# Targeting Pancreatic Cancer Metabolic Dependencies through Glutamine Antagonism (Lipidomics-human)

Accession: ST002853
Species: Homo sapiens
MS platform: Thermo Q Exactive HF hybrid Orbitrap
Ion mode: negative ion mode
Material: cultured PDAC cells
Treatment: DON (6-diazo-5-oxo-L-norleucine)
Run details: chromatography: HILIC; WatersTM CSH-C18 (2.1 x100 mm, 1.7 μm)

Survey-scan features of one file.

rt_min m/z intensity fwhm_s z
11.35 107.933 2.4e4 19 -
11.35 197.975 2.0e4 12 -
11.37 249.021 6.6e4 11 -
11.37 167.043 6.4e4 14 -
11.37 121.516 6.3e4 7 -
11.37 77.745 6.1e4 8 -
11.37 121.493 4.2e4 7 -
11.37 201.018 4.0e4 12 -
11.37 121.537 3.5e4 7 -
11.37 121.470 3.4e4 7 -
11.37 200.055 2.9e4 12 -
11.37 475.053 2.7e4 15 -
11.37 98.948 2.6e4 12 -
11.37 109.039 2.6e4 25 -
11.37 239.139 2.2e4 26 -
11.37 135.970 2.0e4 18 -
11.37 485.792 2.0e4 10 -
11.39 125.899 8.2e4 8 -
11.39 453.072 7.0e4 16 1
11.39 77.779 4.6e4 8 -
11.39 157.123 3.1e4 15 -
11.39 469.036 2.6e4 16 -
11.39 261.072 2.6e4 11 -
11.39 493.004 2.3e4 14 -
11.41 243.061 5.3e4 15 -
11.41 306.984 3.1e4 15 -
11.41 77.720 2.3e4 32 -
11.41 85.998 2.3e4 12 -
11.44 121.518 8.7e4 8 -
11.44 406.000 4.7e4 15 -
11.44 107.933 4.5e4 31 -
11.44 106.040 3.9e4 29 -
11.44 93.000 3.3e4 13 -
11.44 272.882 3.2e4 20 -
11.44 121.497 3.1e4 23 -
11.44 240.943 2.9e4 15 -
11.44 314.096 2.7e4 8 -
11.44 214.832 2.3e4 50 -
11.44 458.151 2.1e4 10 -
11.44 336.898 2.0e4 18 -
11.46 371.984 1.2e5 22 1
11.46 77.768 9.2e4 9 -
11.46 121.496 7.7e4 9 -
11.46 254.077 5.4e4 16 -
11.46 344.022 5.4e4 16 -
11.46 121.519 5.1e4 6 -
11.46 466.122 4.7e4 14 -
11.46 370.988 4.1e4 23 -
11.46 121.452 3.1e4 10 -
11.46 341.108 3.1e4 18 -
11.46 210.088 3.0e4 11 -
11.46 241.995 2.8e4 7 -
11.46 76.981 2.8e4 50 -
11.46 199.075 2.4e4 23 -
11.46 121.453 2.2e4 7 -
11.46 330.061 2.0e4 5 -
11.46 147.029 1.9e4 18 -
11.48 293.041 1.2e5 14 -
11.48 288.065 1.1e5 18 -
11.48 121.495 7.2e4 7 -
11.48 77.746 3.2e4 15 -
11.48 143.045 3.2e4 22 -
11.48 100.932 2.9e4 18 -
11.48 215.937 2.7e4 7 -
11.50 102.036 1.2e5 12 -
11.50 191.019 7.2e4 19 -
11.50 114.935 6.1e4 36 -
11.50 146.464 5.2e4 17 -
11.50 145.627 5.2e4 19 -
11.50 146.023 5.0e4 16 -
11.50 238.946 3.3e4 25 -
11.50 121.509 3.2e4 22 -
11.50 635.140 3.2e4 11 -
11.50 184.001 3.2e4 15 -
11.50 121.464 3.2e4 16 -
11.50 77.790 2.7e4 25 -
11.50 143.044 2.7e4 15 -
11.50 93.479 2.5e4 25 -
11.50 146.431 2.3e4 12 -
11.50 77.775 2.2e4 9 -
11.52 77.744 1.1e5 11 -
11.52 121.449 8.3e4 21 -
11.52 337.062 8.2e4 14 -
11.52 77.732 7.9e4 8 -
11.52 305.044 4.6e4 14 -
11.52 152.025 4.2e4 14 -
11.52 355.011 4.0e4 15 -
11.52 368.992 3.8e4 22 -
11.52 77.777 3.8e4 11 -
11.52 129.018 3.6e4 22 -
11.52 121.524 3.6e4 15 -
11.52 497.092 3.4e4 18 -
11.52 121.427 3.4e4 19 -
11.52 126.904 3.0e4 33 -
11.52 330.054 2.6e4 21 -
11.52 77.741 2.5e4 24 -
11.52 77.770 2.4e4 21 -
11.52 486.152 2.2e4 8 -
11.52 121.500 2.0e4 22 -
11.55 121.493 1.2e5 14 -
11.55 134.048 1.1e5 11 -
11.55 485.969 8.9e4 7 -
11.55 107.065 8.4e4 11 -
11.55 353.027 7.7e4 17 -
11.55 147.015 6.4e4 15 -
11.55 245.970 6.3e4 12 -
11.55 491.075 6.2e4 18 -
11.55 321.086 5.2e4 26 -
11.55 304.060 5.1e4 12 -
11.55 77.722 4.4e4 11 -
11.55 112.984 4.4e4 25 -
11.55 77.755 3.8e4 11 -
11.55 137.103 3.5e4 7 -
11.55 321.093 3.3e4 11 -
11.55 77.761 3.1e4 13 -
11.55 129.539 3.0e4 11 -
11.55 103.998 2.9e4 13 -
11.55 357.008 2.7e4 14 -
11.55 220.208 2.6e4 19 -
11.55 77.748 2.6e4 18 -
11.55 77.774 2.4e4 22 -
11.55 724.837 2.2e4 5 -
11.55 228.098 2.2e4 22 -
11.55 77.730 2.1e4 21 -
11.57 121.537 8.2e4 14 -
11.57 183.970 8.2e4 14 -
11.57 175.084 7.9e4 11 -
11.57 147.041 7.7e4 11 -
11.57 77.968 4.5e4 58 -
11.57 513.058 4.4e4 15 -
11.57 486.144 4.2e4 18 -
11.57 77.756 4.1e4 17 -
11.57 77.765 3.9e4 15 -
11.57 151.055 3.7e4 12 -
11.57 93.018 3.4e4 15 -
11.57 198.953 3.4e4 38 -
11.57 77.742 3.2e4 17 -
11.57 77.740 2.5e4 19 -
11.57 77.763 2.5e4 9 -
11.57 121.478 2.4e4 21 -
11.57 488.162 2.4e4 8 -
11.57 186.025 2.2e4 11 -
11.57 331.053 2.1e4 14 -
11.57 77.759 2.1e4 11 -
11.59 121.494 1.2e5 14 -
11.59 102.036 1.1e5 15 -
11.59 77.745 9.9e4 14 -
11.59 94.996 9.1e4 35 -
11.59 273.965 5.5e4 14 -
11.59 485.796 4.2e4 18 -
11.59 225.969 4.0e4 11 -
11.59 71.012 3.9e4 20 -
11.59 121.427 3.7e4 11 -
11.59 121.507 3.5e4 19 -
11.59 327.996 3.4e4 14 -
11.59 77.711 3.1e4 15 -
11.59 169.097 2.6e4 19 -
11.59 122.084 2.4e4 15 -
11.59 93.478 2.4e4 8 -
11.59 215.988 2.2e4 16 -
11.59 284.267 2.0e4 26 -
11.61 77.743 1.1e5 6 -
11.61 94.962 1.1e5 17 -
11.61 77.778 9.9e4 15 -
11.61 77.766 9.7e4 6 -
11.61 77.733 9.5e4 15 -
11.61 485.964 9.2e4 13 -
11.61 121.447 9.1e4 6 -
11.61 329.061 5.3e4 19 -
11.61 77.755 4.5e4 10 -
11.61 77.772 4.4e4 11 -
11.61 121.502 4.2e4 13 -
11.61 77.789 3.1e4 11 -
11.61 121.467 3.1e4 12 -
11.61 145.627 2.7e4 10 -
11.61 87.044 2.7e4 13 -
11.61 77.710 2.6e4 12 -
11.61 121.488 2.4e4 16 -
11.61 77.748 2.3e4 22 -
11.61 344.031 2.2e4 16 -
11.61 77.783 2.1e4 21 -
11.64 88.024 4.9e4 11 -
11.64 77.722 4.8e4 24 -
11.64 173.539 4.4e4 9 -
11.64 94.991 4.2e4 41 -
11.64 174.542 4.1e4 10 -
11.64 121.526 3.8e4 9 -
11.64 77.761 3.4e4 11 -
11.64 119.942 3.4e4 29 -
11.64 113.996 2.9e4 14 -
11.64 115.021 2.7e4 18 -
11.64 77.801 2.5e4 8 -
11.64 121.512 2.3e4 17 -
11.64 121.582 2.3e4 24 -
11.64 77.750 2.0e4 22 -
11.66 121.515 1.1e5 7 -
11.66 343.075 9.3e4 13 -
11.66 77.778 9.0e4 10 -
11.66 485.974 8.1e4 9 -
11.66 121.536 6.8e4 14 -
